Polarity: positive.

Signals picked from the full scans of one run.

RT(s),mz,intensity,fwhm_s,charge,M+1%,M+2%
251,652.083,6.9e4,2,3,169,-
251,779.290,6.6e4,2,-,-,-
251,779.088,6.3e4,3,-,-,-
251,653.902,5.9e4,2,3,72,-
251,562.353,5.9e4,2,1,41,-
251,659.586,1.1e5,3,3,71,-
251,667.091,9.6e4,3,2,56,-
251,660.409,8.7e4,3,3,85,-
251,666.922,7.9e4,3,3,87,-
251,568.640,7.5e4,2,-,-,-
251,568.786,7.4e4,3,-,-,-
251,667.747,9.5e4,3,1,45,-
251,574.933,7.5e4,3,-,-,-
251,674.261,6.8e4,3,3,87,-
251,575.077,6.0e4,2,-,-,-
252,674.427,7.6e4,3,2,51,-
252,675.085,7.4e4,3,1,49,-
252,675.253,7.3e4,3,2,42,-
252,681.765,6.4e4,3,-,-,-
252,581.219,6.2e4,2,1,41,-
252,581.365,6.0e4,2,-,-,-
252,587.654,6.3e4,3,-,-,-
252,586.946,6.0e4,3,1,50,-
256,435.167,1.5e5,3,1,16,47
256,246.244,1.2e5,2,1,11,-
264,261.110,1.2e5,3,1,11,1
271,214.920,7.9e5,1,1,4,-
271,84.961,6.5e5,1,-,-,-
271,344.880,1.4e5,1,-,-,-
279,158.154,6.5e4,3,1,8,-
294,274.276,4.0e5,3,1,13,-
300,125.987,1.4e5,106,-,-,-
301,84.961,6.2e5,1,-,-,-
301,186.925,1.5e5,1,-,-,-
308,242.285,1.5e5,3,1,13,-
315,344.280,8.7e4,3,1,17,2
321,280.263,6.6e4,3,1,16,-
321,387.323,6.5e4,3,1,18,2
327,459.245,5.3e5,3,1,19,2
327,475.221,1.2e5,3,1,18,7
330,413.337,1.0e5,3,1,20,3
331,84.961,6.0e5,1,-,-,-
337,354.284,8.6e4,3,1,15,2
338,468.310,1.8e5,3,1,19,2
345,282.281,1.2e6,3,1,15,1
345,300.292,1.2e5,3,1,15,2
347,452.278,1.4e5,3,1,17,2
348,494.326,4.0e5,3,1,19,2
350,372.309,1.3e5,3,1,18,-
351,299.220,1.1e5,3,1,13,2
354,302.305,1.2e5,3,1,17,-
360,478.294,2.1e5,3,1,18,3
360,398.325,8.9e4,4,1,21,3
360,502.292,8.8e4,3,1,22,-
361,214.920,7.3e5,1,-,-,-
361,84.961,5.8e5,1,-,-,-
361,520.341,7.8e5,3,1,20,3
361,544.339,1.7e5,3,1,23,3
361,542.322,9.3e4,3,1,23,-
361,104.106,7.7e4,4,1,4,-
369,424.342,9.8e4,3,1,21,3
369,454.291,8.0e4,3,1,17,2
370,496.339,8.6e5,3,1,18,2
370,518.322,1.6e5,3,1,19,-
370,267.648,9.0e4,3,2,23,-
376,269.210,9.3e4,3,1,12,-
376,313.236,3.3e5,2,1,12,1
377,492.240,1.2e5,3,1,14,-
377,454.295,2.0e6,3,1,16,2
377,476.274,1.8e5,3,1,16,-
377,436.282,1.6e5,3,1,18,2
377,708.487,1.4e5,3,1,33,7
377,246.623,1.1e5,3,2,20,-
377,454.509,9.5e4,3,1,7,-
378,664.462,2.1e5,4,1,29,5
378,494.290,1.4e5,2,2,46,-
379,497.343,2.6e6,3,1,14,2
379,267.648,8.3e5,3,2,21,-
379,496.567,5.5e5,3,1,22,-
379,515.316,4.1e5,3,2,48,-
379,496.743,2.1e5,3,1,33,-
379,580.292,2.1e5,4,-,-,-
379,991.671,1.9e5,2,1,48,11
379,496.854,1.8e5,3,-,-,-
379,534.293,1.4e5,3,1,19,6
379,478.330,1.1e5,3,1,20,-
379,497.854,1.1e5,3,-,-,-
379,497.963,8.7e4,3,-,-,-
379,762.980,7.3e4,2,2,81,-
379,599.439,6.4e4,2,1,24,4
379,518.322,1.7e6,4,1,20,2
379,339.291,1.3e5,3,1,18,2
379,459.250,8.3e4,4,1,16,3
379,518.555,7.8e4,4,1,4,-
380,496.343,4.7e6,4,-,-,-
380,620.435,3.1e5,4,1,26,4
380,480.310,2.3e5,3,1,19,2
381,576.409,4.2e5,3,1,23,3
381,581.367,6.3e4,3,1,24,4
381,522.355,3.1e5,3,1,19,-
